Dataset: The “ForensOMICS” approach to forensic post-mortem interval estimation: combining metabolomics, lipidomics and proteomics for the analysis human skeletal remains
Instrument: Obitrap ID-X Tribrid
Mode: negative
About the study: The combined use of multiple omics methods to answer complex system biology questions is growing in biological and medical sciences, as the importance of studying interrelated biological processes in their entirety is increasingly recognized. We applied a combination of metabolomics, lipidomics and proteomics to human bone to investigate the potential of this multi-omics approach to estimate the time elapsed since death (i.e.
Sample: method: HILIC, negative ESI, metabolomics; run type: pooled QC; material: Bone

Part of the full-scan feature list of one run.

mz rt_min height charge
648.368 7.24 1.1e5 -
650.866 7.24 6.3e4 -
905.658 7.25 5.0e4 -
636.480 7.26 1.9e5 1
777.587 7.27 9.0e4 -
683.544 7.27 6.3e4 1
442.892 7.27 5.7e4 -
649.371 7.27 5.7e4 -
439.282 7.28 6.8e4 1
483.326 7.29 8.2e4 1
517.298 7.29 6.6e4 1
552.497 7.30 1.0e5 1
875.616 7.30 5.3e4 1
481.329 7.31 2.2e5 -
648.482 7.31 1.9e5 1
763.596 7.31 1.8e5 1
712.480 7.31 1.7e5 1
695.543 7.31 1.6e5 1
779.601 7.31 1.4e5 1
666.490 7.31 1.4e5 1
920.690 7.31 8.0e4 -
797.591 7.31 7.4e4 1
637.514 7.31 6.0e4 1
773.376 7.31 6.0e4 -
556.492 7.31 5.8e4 -
650.367 7.31 5.3e4 -
1003.701 7.31 5.2e4 -
891.652 7.31 5.0e4 -
1012.198 7.31 4.8e4 1
788.579 7.32 1.1e5 1
901.632 7.32 4.5e4 1
800.587 7.33 1.1e5 1
681.529 7.33 1.0e5 1
809.612 7.33 7.1e4 1
727.387 7.33 4.5e4 -
702.505 7.35 1.5e5 1
977.682 7.36 5.7e4 -
759.575 7.37 1.9e5 1
934.645 7.37 1.6e5 1
563.429 7.37 1.3e5 1
482.331 7.37 7.4e4 -
862.646 7.37 5.9e4 -
814.595 7.37 4.7e4 -
605.334 7.37 4.5e4 -
594.508 7.38 1.8e5 1
755.564 7.38 9.8e4 1
549.487 7.38 9.3e4 1
584.479 7.38 6.6e4 -
777.547 7.38 5.5e4 -
914.532 7.39 1.4e5 1
608.495 7.39 1.1e5 1
865.584 7.39 1.0e5 1
768.528 7.39 8.0e4 1
982.519 7.39 6.8e4 1
589.427 7.39 6.8e4 -
583.511 7.39 6.0e4 -
611.499 7.39 4.9e4 -
946.702 7.40 1.3e5 -
767.565 7.40 1.3e5 -
887.619 7.40 1.2e5 1
908.514 7.40 6.2e4 1
809.575 7.41 6.2e4 1
917.666 7.41 5.3e4 -
521.492 7.42 2.1e5 1
547.507 7.42 5.1e4 -
801.561 7.42 5.0e4 -
660.399 7.43 1.2e5 -
793.581 7.43 1.2e5 1
1049.783 7.43 9.3e4 -
614.534 7.43 8.9e4 1
815.562 7.43 8.5e4 1
1041.525 7.43 5.3e4 -
768.568 7.43 5.2e4 -
715.570 7.44 1.4e5 1
979.555 7.44 1.4e5 1
754.551 7.44 9.1e4 -
833.553 7.44 7.6e4 1
973.538 7.44 7.1e4 1
901.539 7.44 6.5e4 1
913.634 7.44 5.3e4 1
1047.542 7.44 5.1e4 1
792.584 7.44 4.4e4 -
827.559 7.45 7.3e4 1
875.730 7.45 6.1e4 1
1023.767 7.45 5.7e4 1
765.568 7.46 2.0e5 1
905.551 7.46 1.2e5 1
1008.533 7.46 8.4e4 1
859.659 7.46 4.7e4 -
969.526 7.46 4.4e4 -
940.546 7.47 1.8e5 1
794.544 7.47 1.2e5 1
934.530 7.47 7.9e4 1
934.704 7.47 6.0e4 -
863.658 7.47 5.9e4 1
781.544 7.48 1.3e5 1
862.530 7.48 5.1e4 -
854.588 7.49 2.0e5 1
605.476 7.49 9.4e4 1
837.619 7.49 8.5e4 -
